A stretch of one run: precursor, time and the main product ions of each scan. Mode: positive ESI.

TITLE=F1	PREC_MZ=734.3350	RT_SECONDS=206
#Peak m/z;Intensity
129.1043;11
229.1516;3
243.1139;3
244.1284;5
258.1391;3
284.1304;3
294.1799;3
295.1847;2
336.1483;3
373.1653;3
451.1971;3
469.1868;3
531.1768;2
536.2965;2
584.2886;3
613.3276;3
690.3683;3
690.7839;3
702.3345;4
715.3697;2
725.3286;2
725.8143;4
730.8865;2
731.3871;5
731.8854;3
732.3569;6
732.4326;5
734.3356;100
//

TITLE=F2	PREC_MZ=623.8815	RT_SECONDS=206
#Peak m/z;Intensity
120.0833;8
156.0782;20
157.0826;8
201.1255;10
215.1342;8
227.1693;8
231.0942;8
260.1171;9
314.1638;7
325.6733;8
345.2058;9
346.2141;12
373.2064;15
374.2149;9
427.2643;10
457.2271;8
488.2684;8
508.7771;9
599.3470;10
612.3197;7
620.3317;9
621.2914;11
621.3322;12
621.7626;8
622.0333;100
622.3035;9
622.3485;12
623.8846;89
//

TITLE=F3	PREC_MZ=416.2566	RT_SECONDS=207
#Peak m/z;Intensity
86.0997;35
102.0580;26
110.0749;35
129.1042;59
132.1046;19
141.1057;21
143.1179;21
155.0822;19
155.1181;27
156.0777;100
157.1096;29
183.1139;22
183.1482;21
188.0709;23
200.1409;94
201.1239;66
225.1730;27
228.1353;20
229.1198;18
242.1982;27
256.1267;22
270.1918;49
284.1259;43
300.1576;19
355.2050;20
355.2794;88
356.2835;26
383.2732;83
//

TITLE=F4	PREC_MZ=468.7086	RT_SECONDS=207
#Peak m/z;Intensity
86.1005;30
102.0585;16
110.0767;25
118.0882;19
120.0838;15
124.0873;19
129.1041;25
136.0774;100
159.0942;72
170.0595;44
200.1407;16
201.1222;25
209.1009;19
215.1432;16
229.1149;14
240.1382;30
246.1332;16
261.0930;14
317.1866;17
331.1855;16
389.7265;47
390.2201;16
394.2046;21
398.7171;14
423.2076;14
439.2695;37
451.2288;32
460.1918;21
//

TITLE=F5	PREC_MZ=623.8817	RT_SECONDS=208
#Peak m/z;Intensity
129.1029;8
147.1148;9
156.0773;12
187.1073;13
201.1254;13
203.1039;10
215.1394;12
228.1357;7
229.1554;16
235.0970;13
245.0753;9
303.1197;8
345.2110;10
350.1641;7
358.1673;11
359.1854;8
360.7099;7
398.1762;7
496.3541;9
504.2374;10
505.1387;7
598.3705;8
615.8104;8
621.3090;8
621.3361;9
622.0262;100
622.3199;10
623.8819;20
//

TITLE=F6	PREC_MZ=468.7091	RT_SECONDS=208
#Peak m/z;Intensity
118.0867;18
129.1042;28
132.0842;13
136.0769;100
137.0837;17
159.0908;50
170.0605;22
183.1498;24
186.0889;14
190.0683;16
211.1438;22
215.1388;16
229.1553;15
230.1657;13
240.1331;15
246.1378;24
281.1262;13
285.0851;16
317.1850;24
331.1867;13
338.1469;13
376.2023;13
389.7245;91
390.2256;15
394.2080;17
398.7208;20
439.2649;32
460.1935;14
//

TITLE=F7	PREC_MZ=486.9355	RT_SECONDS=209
#Peak m/z;Intensity
102.0600;13
120.0830;45
129.1057;30
132.1017;15
143.1192;40
159.0938;13
170.0621;11
171.1146;22
173.0912;12
173.1275;22
197.1275;27
200.1418;14
201.1231;100
202.1257;16
215.1410;26
229.1148;10
229.1497;20
242.1460;65
243.1309;45
245.0773;21
260.1615;36
261.1643;18
284.1342;23
286.1389;24
330.1751;10
357.1742;13
383.2230;24
471.2771;13
//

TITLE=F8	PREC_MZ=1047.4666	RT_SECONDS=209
#Peak m/z;Intensity
213.0797;6
229.1232;8
263.1364;5
278.1279;6
315.1716;5
330.2091;5
403.1904;5
415.2388;4
510.2564;4
527.2844;5
600.3268;4
608.3177;6
628.3441;5
629.2161;5
653.7250;5
675.3009;5
680.3600;4
716.3059;4
718.4653;5
722.3151;6
814.3419;6
838.7929;5
874.5294;5
895.5387;4
1043.5219;9
1044.5137;8
1045.5248;10
1047.4681;100
//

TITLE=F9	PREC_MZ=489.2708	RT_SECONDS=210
#Peak m/z;Intensity
101.0739;16
120.0832;30
129.1042;10
143.1174;21
147.0796;9
159.0919;10
171.1152;20
197.1290;16
200.1422;11
201.1237;100
202.1264;9
215.1402;37
225.1220;14
228.1354;10
229.1178;26
230.1257;10
240.1328;10
242.1491;45
243.1353;56
244.0916;10
244.1325;11
245.0732;21
245.1796;11
246.1421;14
260.1624;35
340.1496;11
357.1730;29
383.2187;10
//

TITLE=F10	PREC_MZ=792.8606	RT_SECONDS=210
#Peak m/z;Intensity
341.1445;6
383.2203;7
386.1681;7
396.1557;7
404.1736;8
459.2185;11
499.1939;8
501.1938;8
515.2325;6
517.2097;17
518.2067;6
535.2159;16
549.2429;6
556.1959;7
580.2851;14
581.2947;6
620.2818;9
621.2927;6
636.2340;6
680.2562;7
698.2855;25
709.8389;8
785.0756;6
789.3270;8
789.4503;9
790.3928;24
791.3517;12
792.8598;100
//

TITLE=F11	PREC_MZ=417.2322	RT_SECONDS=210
#Peak m/z;Intensity
84.0876;14
86.1003;56
87.1022;16
96.0842;18
102.0573;16
110.0756;23
113.0742;15
120.0833;15
129.1042;43
130.0815;14
132.0837;14
132.1023;27
136.0794;19
138.0950;15
141.1024;14
143.0465;16
143.1200;30
159.0907;20
184.0989;15
186.1241;23
195.1116;16
201.1230;100
231.1218;20
241.1359;23
247.1264;15
268.1295;27
284.1298;17
302.2082;17
//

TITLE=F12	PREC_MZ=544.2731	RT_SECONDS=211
#Peak m/z;Intensity
115.0913;15
120.0818;58
129.1052;20
132.1018;20
166.0865;22
173.0902;19
173.1270;24
188.0701;47
201.1238;79
215.1399;18
217.1214;15
229.1157;21
229.1563;41
230.1177;17
242.1478;22
249.1222;78
267.1330;100
268.1378;15
277.1159;29
300.1626;27
302.0965;21
313.1883;27
316.1394;16
360.1508;14
378.1662;43
429.7372;16
525.2321;15
542.2584;23
//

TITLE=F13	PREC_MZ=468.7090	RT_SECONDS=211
#Peak m/z;Intensity
86.1005;16
104.0541;10
129.1038;58
130.0682;13
132.0835;17
132.1037;9
136.0787;22
159.0930;100
160.0768;9
160.0919;11
170.0610;56
171.0618;9
190.0685;30
215.1419;15
229.1564;12
231.0659;10
240.1323;34
243.1710;10
260.1970;41
285.0842;28
362.1075;13
389.2352;19
389.7194;13
390.2372;10
400.1144;17
451.1885;9
460.1927;41
460.6953;23
//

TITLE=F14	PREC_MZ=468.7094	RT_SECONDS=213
#Peak m/z;Intensity
86.0988;15
120.0856;36
129.1061;69
130.0683;69
132.0844;24
132.1017;32
136.0794;44
140.0806;16
159.0945;93
160.0747;15
160.0990;32
170.0609;17
215.1396;100
225.1233;15
228.1380;17
229.1535;87
240.1345;52
243.1702;16
260.1960;29
286.0866;19
358.1997;21
382.0984;21
389.2433;23
400.1129;37
417.1364;23
436.1923;26
460.1976;92
460.7035;16
//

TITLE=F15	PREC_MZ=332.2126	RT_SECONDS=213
#Peak m/z;Intensity
105.0383;11
110.0731;28
113.0768;10
120.0837;12
132.1058;14
149.0641;18
156.0786;11
157.1101;8
159.0784;11
166.0608;20
181.1112;9
188.0708;8
191.1288;8
207.1226;15
209.1039;40
210.1074;8
217.1105;8
219.0926;19
229.0721;8
231.1252;10
235.1204;100
236.1219;15
258.1020;9
270.1919;9
294.1958;8
306.1578;29
306.1871;16
330.2006;17
//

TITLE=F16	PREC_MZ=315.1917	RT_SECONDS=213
#Peak m/z;Intensity
86.0998;14
103.0572;16
112.0886;14
113.0734;19
115.0905;14
120.0837;100
121.0866;19
129.1024;14
130.0638;11
146.0599;12
157.1160;13
159.0941;57
170.0619;19
178.1376;11
185.1022;34
188.0732;68
194.1278;20
195.1207;19
205.0966;13
208.1422;17
235.1187;17
237.1329;52
254.1587;29
259.1599;34
270.1291;25
281.1151;11
287.1537;13
305.1669;14
//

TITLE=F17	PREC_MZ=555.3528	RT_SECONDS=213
#Peak m/z;Intensity
86.0995;7
120.0821;8
129.1064;7
130.0659;7
136.0784;5
182.0822;5
183.1122;6
187.1098;6
201.1234;10
215.1364;5
218.1505;7
219.1547;5
229.1559;8
255.0992;6
258.1410;6
263.1416;7
277.1186;9
297.1545;7
325.1436;5
326.1566;7
330.1650;6
331.2359;7
392.1404;5
467.2473;8
496.3576;9
546.8484;5
553.2943;8
555.3540;100
//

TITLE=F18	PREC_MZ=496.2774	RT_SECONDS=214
#Peak m/z;Intensity
102.0580;51
110.0725;24
120.0823;49
127.0525;24
136.0780;44
157.1000;30
173.0574;74
187.1451;33
188.0704;23
189.0902;23
199.0721;30
201.1236;56
215.1396;66
217.0842;57
229.1204;61
230.1265;21
231.1112;28
233.1478;100
245.0766;81
251.1800;27
265.1525;33
272.1575;21
278.1198;26
302.0956;99
412.7356;40
422.2445;21
465.2296;23
496.2780;29
//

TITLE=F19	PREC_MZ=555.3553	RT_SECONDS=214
#Peak m/z;Intensity
86.1018;5
120.0835;3
129.1060;4
147.1125;8
166.0905;3
173.1285;3
182.0799;3
201.1309;4
212.1017;3
215.1413;4
217.0827;3
218.1505;7
228.1364;3
229.1151;4
258.1492;4
263.1375;4
284.1254;5
295.1642;3
297.1508;5
313.1531;3
316.1564;3
325.1521;6
331.2302;4
371.2310;3
496.3544;7
546.8557;3
553.2961;4
555.3532;100
//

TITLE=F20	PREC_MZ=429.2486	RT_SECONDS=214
#Peak m/z;Intensity
86.1000;34
110.0748;100
120.0845;70
132.1027;29
159.0940;18
173.1285;56
187.1084;44
187.1462;22
197.1261;19
201.1251;99
202.1260;25
203.1395;21
209.1396;49
210.1580;36
216.1302;27
229.1168;34
229.1542;47
235.1049;27
237.1351;30
238.1380;19
243.1330;23
247.1369;23
292.2007;17
292.6925;22
306.1894;23
347.2089;23
363.7036;18
373.2043;17
//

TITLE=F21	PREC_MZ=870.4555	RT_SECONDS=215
#Peak m/z;Intensity
136.0814;12
213.0875;30
215.1367;11
285.1620;18
287.1347;9
288.1336;8
333.1785;10
398.1680;47
429.2148;8
497.2303;14
497.2585;13
511.2570;12
610.3184;13
611.3282;10
622.2889;20
623.2595;13
628.3287;100
629.3356;52
640.2915;27
641.3033;9
711.3696;10
721.3610;8
739.3621;42
740.3629;17
802.8576;8
867.4523;10
868.7499;9
870.4548;79
//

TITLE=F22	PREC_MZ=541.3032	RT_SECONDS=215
#Peak m/z;Intensity
86.1004;5
102.0581;7
120.0830;45
129.1071;4
143.1188;10
166.0878;38
173.1288;4
185.1660;7
197.1271;4
215.0999;4
221.1311;8
229.1526;10
231.0997;8
249.1245;67
250.1310;6
263.1411;8
267.1339;100
268.1382;11
277.1188;72
278.1203;6
298.1779;5
334.1341;6
360.1545;11
378.1638;29
435.2434;7
507.2257;4
525.2282;16
526.2364;5
//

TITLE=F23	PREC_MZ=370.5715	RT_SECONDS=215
#Peak m/z;Intensity
86.0984;22
110.0739;16
112.0899;16
116.1080;11
120.0841;22
147.1182;12
155.0838;47
157.1150;24
157.1336;17
166.0631;13
183.1526;19
207.1283;18
211.1480;11
215.1373;11
218.1478;11
225.1703;24
226.1087;12
235.1187;40
236.1228;21
242.1983;34
253.1709;12
256.1334;27
269.2072;19
270.1916;44
284.1242;68
300.1505;14
355.2800;100
356.2829;18
//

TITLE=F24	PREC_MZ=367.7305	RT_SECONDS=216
#Peak m/z;Intensity
83.0624;16
84.0496;13
110.0755;23
111.0796;14
112.0906;16
120.0841;19
129.1045;63
132.1054;17
141.1354;13
147.1150;30
155.0862;15
157.1076;23
157.1349;49
181.1106;15
185.1365;15
201.1265;19
207.1256;21
209.0999;26
218.1506;37
225.1721;25
235.1192;100
236.1253;14
242.1935;12
270.1927;31
284.1222;31
304.1775;14
306.1542;14
355.2817;41
//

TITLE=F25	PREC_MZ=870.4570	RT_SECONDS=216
#Peak m/z;Intensity
243.1337;7
270.1046;12
359.2257;10
380.1539;9
398.1714;28
399.1699;16
415.1966;8
494.2185;8
497.2344;31
498.2356;7
511.2621;14
527.2065;7
529.2613;8
611.3054;10
612.3157;8
622.2769;14
622.3197;8
623.2802;10
628.3273;100
629.3265;30
630.3383;7
640.2883;38
641.2873;10
721.3538;17
722.3627;11
739.3566;39
740.3596;16
870.4526;61
//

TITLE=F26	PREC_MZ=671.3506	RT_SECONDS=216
#Peak m/z;Intensity
82.0689;10
120.0851;12
129.1028;13
155.0818;12
185.1812;9
196.0583;9
197.1104;11
199.1076;26
201.1250;25
217.0799;14
217.1542;9
227.1030;100
229.1186;14
229.1584;10
245.0789;19
264.1015;10
298.1699;11
326.1689;57
357.1826;10
357.2105;12
375.2063;11
386.1625;10
429.2554;13
443.2511;94
444.2538;10
444.2826;10
506.1667;10
555.3489;9
//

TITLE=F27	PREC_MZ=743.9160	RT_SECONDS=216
#Peak m/z;Intensity
148.0641;13
187.0654;12
197.1286;19
215.1420;14
227.1137;12
243.1362;19
279.1653;20
382.1389;13
428.2531;11
429.1931;11
469.2621;15
471.2574;17
472.2840;13
486.2381;23
615.2639;24
637.2566;11
645.3111;11
648.2734;12
661.7089;12
725.3809;15
734.8347;13
740.3704;27
740.4275;12
740.8263;12
741.3311;12
741.4138;18
741.8306;13
743.9167;100
//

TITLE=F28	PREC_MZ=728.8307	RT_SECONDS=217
#Peak m/z;Intensity
120.0832;10
201.0818;10
213.1577;16
215.1422;11
285.1143;11
303.1314;22
341.1600;14
368.1539;14
386.1659;26
404.1739;24
415.2512;24
463.2175;10
483.2869;10
492.2256;23
499.1988;10
517.2061;23
518.2070;18
535.2122;14
654.2709;12
657.7905;10
662.3302;14
680.2719;26
698.2768;30
720.8206;11
721.3162;12
726.3627;31
726.8412;52
728.8307;100
//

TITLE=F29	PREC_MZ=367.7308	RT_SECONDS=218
#Peak m/z;Intensity
86.0998;14
110.0735;27
120.0825;12
129.1055;3
132.1063;5
136.0883;4
138.0680;3
141.0697;4
157.1355;34
158.1344;5
162.1031;10
166.0626;19
181.1065;19
182.1093;4
185.1323;6
207.1233;20
208.1278;3
209.1031;18
219.0888;3
235.1187;100
236.1207;10
237.0987;3
284.1248;4
304.1736;6
306.1563;22
307.1539;4
322.1941;5
//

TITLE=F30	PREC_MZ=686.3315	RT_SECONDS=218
#Peak m/z;Intensity
169.1378;14
202.0824;14
215.1407;27
229.1552;100
327.1349;17
328.1851;14
345.1416;19
358.1688;23
368.1503;14
372.1799;15
386.1687;29
404.1704;14
424.2197;17
440.2112;30
458.2227;32
563.7855;19
588.2994;25
673.9918;31
679.8700;18
680.3210;29
680.3668;20
680.6918;16
680.9904;16
683.3436;21
683.5850;18
684.3214;48
684.3788;25
686.3370;32
//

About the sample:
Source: Homo sapiens
Acquired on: maXis
Sample: clinical group: cystic fibrosis; method: Bruker maXis Impact II, C18 reversed-phase LC-MS/MS; extract: ethyl acetate and methanol; material: sputum
Data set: Longitudinal CF Sputum Samples
Tags: Cystic Fibrosis
